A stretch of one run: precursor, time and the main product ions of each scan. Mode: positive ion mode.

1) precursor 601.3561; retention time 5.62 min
125.095|290  171.102|257  189.111|336  227.127|999  397.223|357  413.255|535  414.257|286  415.233|514  583.352|775  584.349|261

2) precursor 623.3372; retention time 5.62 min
127.116|144  227.126|120  356.669|88  397.222|86  436.242|141  437.225|111  586.327|90  621.335|103  621.386|139  623.339|999

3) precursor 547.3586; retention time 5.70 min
143.142|206  175.049|212  181.071|195  229.190|217  245.139|461  287.177|228  426.198|228  509.329|233  545.344|744  547.361|999

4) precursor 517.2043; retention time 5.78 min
149.060|999  159.074|106  193.085|236  193.115|117  207.102|117  307.116|191  308.116|106  351.146|180  355.186|119  515.252|117

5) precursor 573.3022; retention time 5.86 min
243.160|248  245.137|260  313.273|999  337.172|242  371.239|260  386.209|236  525.674|431  537.275|414  537.343|355  555.293|367

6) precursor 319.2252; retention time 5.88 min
97.100|211  139.109|235  183.069|203  227.181|211  267.233|211  275.183|325  283.168|203  297.796|252  301.220|260  319.221|999

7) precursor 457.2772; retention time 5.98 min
117.055|110  134.100|127  149.134|120  229.143|113  267.090|113  281.149|117  381.161|124  419.270|134  437.335|179  457.276|999

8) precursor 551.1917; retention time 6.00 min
149.060|999  150.064|322  163.075|132  193.086|412  194.088|161  219.178|122  245.145|143  323.211|150  341.101|473  527.002|229

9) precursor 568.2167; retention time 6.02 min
105.034|323  149.061|999  150.062|468  193.087|364  227.175|245  269.138|255  341.102|520  342.103|245  381.225|281  551.281|281

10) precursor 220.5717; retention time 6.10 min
105.033|999  105.075|248  160.989|194  161.099|194  161.983|209  163.076|418  190.972|279  204.118|201  215.023|596  218.068|217

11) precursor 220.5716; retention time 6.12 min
101.060|239  105.034|999  160.989|264  167.022|256  179.001|248  194.976|223  197.012|289  209.075|272  211.959|231  215.024|759

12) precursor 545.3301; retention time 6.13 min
157.084|320  171.104|290  213.108|482  214.122|279  227.128|354  357.228|540  371.241|441  383.204|999  401.218|558  527.325|743

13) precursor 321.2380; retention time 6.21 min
115.075|333  131.082|144  139.005|225  139.071|243  151.076|261  157.123|153  199.923|225  263.240|153  277.221|198  321.237|999

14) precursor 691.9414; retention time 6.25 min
89.061|470  117.091|680  133.089|999  177.109|630  221.138|487  247.206|974  291.228|520  467.306|437  629.380|512  691.950|487

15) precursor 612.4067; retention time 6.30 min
87.041|556  89.060|515  179.136|474  211.115|536  247.203|453  248.213|556  335.268|515  371.245|536  595.396|999  596.400|896

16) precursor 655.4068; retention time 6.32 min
133.086|384  137.131|194  184.073|999  243.140|190  425.265|201  449.186|198  473.917|205  640.393|194  652.416|475  653.408|870

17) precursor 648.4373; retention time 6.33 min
175.077|238  177.110|232  184.074|999  204.069|232  280.190|226  301.187|256  337.113|285  353.232|285  609.067|232  613.415|440

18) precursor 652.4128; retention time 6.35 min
177.096|75  177.114|85  184.072|999  229.205|62  469.323|65  649.411|73  649.442|123  650.346|72  650.444|65  652.419|487

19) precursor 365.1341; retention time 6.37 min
95.048|210  95.081|221  154.055|199  207.130|182  243.097|182  279.124|210  329.261|193  347.287|187  363.252|335  365.138|999

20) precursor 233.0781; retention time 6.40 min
136.148|87  179.145|133  206.114|120  233.078|999

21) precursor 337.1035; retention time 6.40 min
100.081|149  176.106|135  181.126|120  191.148|135  216.122|125  226.077|149  303.167|125  321.237|216  335.221|139  337.105|999

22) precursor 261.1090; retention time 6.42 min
107.048|225  138.098|189  163.151|252  184.105|171  207.138|288  209.153|378  227.157|216  243.213|252  259.281|189  261.109|999

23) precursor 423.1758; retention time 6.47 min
100.121|225  109.067|238  121.106|192  125.096|212  135.079|199  247.251|284  279.204|199  280.254|199  404.258|238  423.180|999

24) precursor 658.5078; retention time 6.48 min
113.139|204  177.109|356  214.130|199  275.173|204  307.196|241  317.172|209  454.348|303  497.275|199  656.502|220  658.508|999

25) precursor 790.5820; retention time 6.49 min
133.086|340  135.082|180  177.110|250  224.129|195  483.402|210  603.345|205  787.432|220  787.476|220  788.590|230  790.585|999

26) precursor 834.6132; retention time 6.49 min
93.068|317  133.080|355  229.115|173  291.197|183  360.285|202  419.290|168  607.284|173  831.517|207  832.495|211  834.616|999

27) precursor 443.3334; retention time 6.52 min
89.061|91  110.104|86  143.069|84  283.265|89  333.175|77  351.195|84  425.325|127  427.356|106  441.316|149  443.333|999

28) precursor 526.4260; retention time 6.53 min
111.112|387  133.089|428  189.111|347  227.124|306  327.205|306  493.353|455  507.368|693  509.403|883  524.352|347  526.431|999

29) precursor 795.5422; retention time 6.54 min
133.085|31  537.375|42  619.908|34  698.361|30  725.417|35  778.477|30  791.586|55  793.469|39  793.522|33  795.544|999

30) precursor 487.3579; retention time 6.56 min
89.062|67  113.097|43  117.085|44  177.113|43  213.115|41  217.142|39  453.319|43  476.318|42  485.349|100  487.360|999

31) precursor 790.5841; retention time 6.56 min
89.059|138  133.085|143  177.113|233  183.213|192  223.135|95  291.156|97  773.564|110  774.408|102  787.470|125  790.590|999

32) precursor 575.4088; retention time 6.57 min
107.086|27  133.084|25  243.170|27  337.108|29  365.144|27  369.231|33  421.238|37  572.459|27  573.356|29  575.414|999

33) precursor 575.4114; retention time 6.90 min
119.089|49  225.109|42  268.146|40  327.194|54  337.110|41  377.330|37  413.377|90  441.236|38  559.314|40  575.414|999

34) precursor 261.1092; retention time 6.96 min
189.988|222  191.143|118  199.082|244  243.126|141  248.076|148  261.112|999

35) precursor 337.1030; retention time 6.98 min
125.096|195  193.120|132  241.161|151  243.057|163  245.055|138  301.121|145  317.191|201  320.236|151  335.182|189  337.105|999

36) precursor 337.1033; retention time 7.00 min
96.050|227  145.100|294  175.114|118  221.145|193  301.221|176  302.224|168  308.177|235  317.174|243  319.184|168  337.106|999

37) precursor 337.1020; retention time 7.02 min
110.061|219  167.112|161  184.143|122  188.993|180  279.244|239  329.695|232  335.196|116  337.105|999

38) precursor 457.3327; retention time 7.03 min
123.118|607  147.117|685  163.064|627  188.137|685  227.129|627  273.256|607  282.247|646  313.272|607  411.328|999  455.336|803

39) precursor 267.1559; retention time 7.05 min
99.036|202  209.168|257  223.099|302  231.133|247  250.210|229  251.147|147  267.160|999

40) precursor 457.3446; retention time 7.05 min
97.051|125  115.079|129  142.127|149  159.081|118  183.140|118  208.133|118  423.367|121  441.354|145  455.356|266  457.349|999

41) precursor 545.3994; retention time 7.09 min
95.052|165  99.032|130  167.146|138  291.214|130  337.106|145  363.122|149  387.263|138  428.050|130  543.394|157  545.403|999

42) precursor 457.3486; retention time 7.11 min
109.098|222  111.079|228  157.123|187  291.180|181  291.208|193  297.247|181  306.157|193  427.375|251  455.359|240  457.346|999

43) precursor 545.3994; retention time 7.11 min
123.084|195  176.980|183  191.179|183  273.129|219  319.136|183  321.164|225  337.103|213  459.259|201  528.414|219  545.401|999

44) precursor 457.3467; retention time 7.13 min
97.066|156  109.065|156  145.065|151  199.133|151  301.101|141  317.204|166  371.224|146  441.316|156  442.325|242  457.351|999

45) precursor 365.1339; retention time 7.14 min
107.086|229  124.083|198  135.119|175  151.099|305  217.108|160  219.108|191  243.079|160  249.216|221  363.183|221  365.131|999

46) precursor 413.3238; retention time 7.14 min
101.074|180  107.086|143  125.058|130  163.149|147  215.181|151  217.105|176  251.210|147  268.296|130  411.302|143  413.326|999

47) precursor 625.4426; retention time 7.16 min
151.152|327  152.151|318  193.136|354  229.159|504  391.338|451  393.309|442  413.314|327  437.344|999  438.361|362  625.439|699

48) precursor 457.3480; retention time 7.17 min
95.903|163  107.079|189  109.100|148  193.172|178  239.109|158  295.810|194  319.193|189  397.305|199  455.306|219  457.350|999

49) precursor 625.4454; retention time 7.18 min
201.175|350  219.137|487  241.159|495  351.274|384  419.329|649  437.342|939  439.323|563  611.475|393  623.432|615  625.450|999

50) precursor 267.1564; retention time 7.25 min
209.029|780  249.146|625  250.144|999  251.165|718  251.203|749

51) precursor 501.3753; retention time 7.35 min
95.085|209  125.094|164  139.118|220  140.078|158  188.154|181  217.196|158  459.322|198  498.271|164  499.376|181  501.372|999

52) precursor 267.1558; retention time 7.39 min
185.020|305  226.758|55  233.896|194  265.131|204  267.158|999

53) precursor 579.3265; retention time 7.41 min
180.989|828  234.998|538  262.994|999  263.998|295  375.130|447  449.192|271  450.198|271  505.262|595  523.262|361  579.329|495

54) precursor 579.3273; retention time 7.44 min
180.989|508  216.989|473  235.001|415  244.984|410  262.994|999  319.059|339  449.197|558  505.251|477  506.260|397  579.327|794

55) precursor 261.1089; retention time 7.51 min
127.114|190  180.078|114  221.893|114  225.148|164  227.073|164  227.163|126  227.184|196  239.038|133  259.269|107  261.108|999

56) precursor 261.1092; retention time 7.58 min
83.084|304  95.085|184  121.108|200  123.115|112  184.108|240  224.911|224  261.109|999

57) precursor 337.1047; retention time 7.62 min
153.083|53  199.166|57  205.197|75  209.193|114  219.871|71  283.215|146  321.306|60  335.163|75  335.223|60  337.105|999

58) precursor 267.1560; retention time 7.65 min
115.073|168  149.059|230  155.140|168  164.065|154  174.091|286  185.017|230  212.072|154  224.243|203  242.040|224  267.158|999

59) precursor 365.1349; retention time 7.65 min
173.154|256  184.071|186  185.883|155  191.102|155  249.059|178  277.208|186  281.056|256  319.193|178  325.162|163  365.138|999

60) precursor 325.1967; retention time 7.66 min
111.119|999  119.078|838  171.116|806  187.003|516  209.148|483  227.157|870  245.882|902  265.150|677  268.175|806  283.162|612

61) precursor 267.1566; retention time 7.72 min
81.062|243  85.104|162  97.102|209  115.105|155  135.082|175  224.010|162  228.991|115  233.900|169  249.150|230  267.158|999

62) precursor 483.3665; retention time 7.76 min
117.073|148  133.099|179  143.104|143  189.113|197  239.140|143  298.264|143  425.344|161  469.369|237  481.354|179  483.369|999

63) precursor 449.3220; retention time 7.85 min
135.117|167  259.166|136  277.228|152  303.230|131  368.883|152  385.099|141  403.210|141  413.354|152  447.298|188  449.321|999

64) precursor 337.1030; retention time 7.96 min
117.966|207  154.122|189  159.114|88  181.059|88  237.111|157  298.305|170  335.185|258  337.102|999

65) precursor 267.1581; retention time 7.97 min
92.947|193  201.947|773  249.120|612  250.147|999  251.238|548

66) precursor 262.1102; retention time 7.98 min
190.134|999  209.156|828  219.886|657  221.122|428  227.172|999  262.112|828

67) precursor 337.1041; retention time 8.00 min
244.092|116  265.987|148  299.055|116  327.907|127  332.191|106  334.048|58  335.186|201  337.104|999

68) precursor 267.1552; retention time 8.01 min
123.099|94  139.076|99  146.924|89  166.940|80  209.150|94  251.165|124  267.156|999

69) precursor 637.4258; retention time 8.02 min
159.079|288  184.065|243  192.102|306  355.268|261  359.197|261  437.341|270  550.157|252  605.710|252  635.455|621  637.427|999

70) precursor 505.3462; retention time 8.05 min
123.119|138  149.052|129  184.944|124  197.042|143  217.137|120  259.131|115  284.292|129  347.140|189  373.195|124  505.348|999

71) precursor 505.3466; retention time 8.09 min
227.138|108  231.120|108  239.053|135  239.127|100  249.140|150  283.151|116  369.142|112  471.406|143  502.355|108  505.348|999

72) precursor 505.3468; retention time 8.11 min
97.064|106  195.117|63  239.238|76  301.197|61  307.311|81  409.157|81  451.400|81  482.291|66  485.221|106  505.349|999

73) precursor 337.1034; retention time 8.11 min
283.067|143  299.206|127  319.142|103  335.156|79  337.106|999

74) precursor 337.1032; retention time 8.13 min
123.119|126  135.121|105  143.104|173  179.106|156  203.055|131  217.052|97  320.275|89  335.170|110  335.190|118  337.104|999

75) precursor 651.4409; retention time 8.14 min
112.051|170  183.099|134  313.277|259  314.270|205  323.147|174  371.262|147  483.374|161  649.427|161  649.462|178  651.443|999

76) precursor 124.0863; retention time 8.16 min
123.961|155  124.036|327  124.085|999

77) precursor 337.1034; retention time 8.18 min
97.100|132  153.093|127  244.037|117  276.135|112  279.234|88  306.868|112  319.200|83  335.218|200  337.103|999

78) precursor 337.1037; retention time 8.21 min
158.048|21  281.131|65  298.301|192  303.219|48  321.324|55  335.185|100  337.104|999

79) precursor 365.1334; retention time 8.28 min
109.069|148  169.100|143  189.931|183  231.157|143  309.108|97  313.017|126  350.286|137  363.168|177  363.213|120  365.137|999

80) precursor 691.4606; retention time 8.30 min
96.051|412  101.058|399  211.000|462  225.108|412  233.176|425  241.074|412  523.393|549  551.241|462  561.424|412  689.460|999

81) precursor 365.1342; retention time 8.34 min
153.095|276  280.124|207  334.289|146  347.306|241  363.230|250  365.134|999

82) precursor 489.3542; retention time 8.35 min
125.060|141  196.142|150  207.105|141  233.117|398  303.226|141  361.189|150  373.294|141  473.313|172  487.123|141  489.351|999

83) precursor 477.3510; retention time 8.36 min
137.010|124  242.856|181  339.039|113  361.189|135  397.392|141  419.221|130  432.139|135  443.351|141  455.981|124  477.357|999

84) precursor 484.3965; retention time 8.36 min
99.042|338  133.101|301  134.104|220  175.117|213  176.115|220  194.123|264  211.134|999  222.163|184  267.262|213  311.223|206

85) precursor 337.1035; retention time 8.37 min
97.082|154  140.118|137  163.148|120  171.147|150  209.225|129  240.219|116  297.291|146  303.299|150  335.189|163  337.103|999

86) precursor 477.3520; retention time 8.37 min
111.083|152  173.104|119  251.071|123  363.172|90  420.274|90  433.071|123  459.352|111  461.353|107  474.329|107  477.356|999

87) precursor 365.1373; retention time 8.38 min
117.092|130  147.118|166  209.199|222  209.799|37  210.986|210  240.154|111  316.732|74  346.201|160  365.138|999

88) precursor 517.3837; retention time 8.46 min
129.054|225  199.031|274  260.746|197  261.145|915  261.212|190  278.250|267  308.836|176  413.391|204  515.368|239  517.384|999

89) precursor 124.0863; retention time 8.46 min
124.087|999  124.119|178

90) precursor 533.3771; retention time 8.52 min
101.058|91  139.036|91  143.068|91  249.107|104  253.176|79  295.159|113  297.140|79  496.408|97  531.336|122  533.379|999

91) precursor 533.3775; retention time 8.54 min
95.040|111  174.991|106  250.115|176  327.208|74  331.217|88  375.348|111  485.349|139  531.342|69  531.387|116  533.384|999

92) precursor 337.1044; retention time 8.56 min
125.095|120  151.101|105  174.991|56  212.200|86  304.198|94  321.199|94  321.334|75  334.191|45  335.187|79  337.105|999

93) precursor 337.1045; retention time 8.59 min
163.143|149  176.911|149  258.182|132  290.134|178  293.966|218  319.178|144  321.135|218  335.211|149  335.258|161  337.104|999

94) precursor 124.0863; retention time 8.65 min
123.091|61  124.039|152  124.088|999  124.114|61

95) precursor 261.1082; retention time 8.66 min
191.127|74  225.159|56  246.094|85  255.900|97  261.109|999

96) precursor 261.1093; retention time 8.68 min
80.945|157  185.123|171  207.139|171  216.896|186  217.880|171  243.132|231  244.117|194  245.108|171  259.275|164  261.109|999

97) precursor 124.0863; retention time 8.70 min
123.090|103  123.965|93  124.056|106  124.087|999

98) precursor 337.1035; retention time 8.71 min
101.059|78  131.041|46  163.112|65  217.125|41  240.098|59  258.861|52  291.189|67  335.180|72  335.215|54  337.104|999

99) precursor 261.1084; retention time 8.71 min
184.100|197  216.866|131  227.264|112  243.159|92  244.098|223  261.108|999

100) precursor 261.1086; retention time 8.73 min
153.127|135  168.084|234  261.110|999

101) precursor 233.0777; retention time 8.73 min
149.093|200  191.901|133  192.116|133  211.895|193  226.059|40  228.889|67  233.077|999

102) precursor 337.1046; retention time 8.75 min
101.062|86  211.041|45  221.093|50  270.057|57  277.185|62  293.175|57  319.282|62  335.178|95  335.226|45  337.107|999

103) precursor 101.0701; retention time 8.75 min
100.108|216  101.070|999

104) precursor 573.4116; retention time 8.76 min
96.088|164  231.118|179  263.124|159  284.685|179  317.173|948  318.185|343  364.091|154  512.310|179  540.494|169  573.412|999

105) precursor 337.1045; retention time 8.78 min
139.836|71  199.158|79  219.128|71  223.213|71  270.063|92  289.074|69  319.292|82  335.184|106  335.215|63  337.105|999

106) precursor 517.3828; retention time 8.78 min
178.129|127  232.738|135  233.116|787  233.139|131  234.219|119  235.120|351  337.099|114  351.211|131  411.267|110  517.385|999

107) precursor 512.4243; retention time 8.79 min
99.044|217  99.060|157  101.060|172  107.086|157  113.059|305  177.049|207  193.103|172  211.131|999  343.823|172  492.337|157

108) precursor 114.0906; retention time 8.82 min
113.071|114  113.098|80  114.091|999

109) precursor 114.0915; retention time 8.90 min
113.048|102  114.054|124  114.091|999  114.109|135

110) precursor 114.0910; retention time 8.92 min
83.112|226  114.091|999

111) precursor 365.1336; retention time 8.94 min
109.067|191  117.094|213  165.082|147  170.161|175  203.160|158  248.003|207  310.314|142  349.339|87  362.018|65  365.135|999

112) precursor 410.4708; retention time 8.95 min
150.133|208  173.151|216  215.251|184  257.041|136  261.160|192  263.127|184  269.062|152  410.470|999

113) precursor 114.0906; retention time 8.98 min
96.952|133  114.090|999

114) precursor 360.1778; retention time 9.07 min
105.036|256  163.077|999  164.081|201  203.134|256  239.164|201  247.148|147  280.093|147  320.186|147  323.251|232  343.118|186

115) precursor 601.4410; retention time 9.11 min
267.152|126  286.314|134  290.178|130  317.167|414  395.375|138  411.362|999  412.367|313  456.322|130  599.432|150  601.447|374

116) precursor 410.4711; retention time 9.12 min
173.152|164  190.904|213  209.162|197  233.172|139  257.035|156  257.057|139  377.183|188  393.342|197  408.264|131  410.473|999

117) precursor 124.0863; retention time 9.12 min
83.061|42  124.087|999

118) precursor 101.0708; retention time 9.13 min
101.071|999

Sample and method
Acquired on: maXis
Study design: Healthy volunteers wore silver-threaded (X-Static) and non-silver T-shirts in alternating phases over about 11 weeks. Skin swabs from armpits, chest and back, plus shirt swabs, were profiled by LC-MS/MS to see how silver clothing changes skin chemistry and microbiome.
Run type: blank
Method: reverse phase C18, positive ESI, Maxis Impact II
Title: Lululemon clothes study
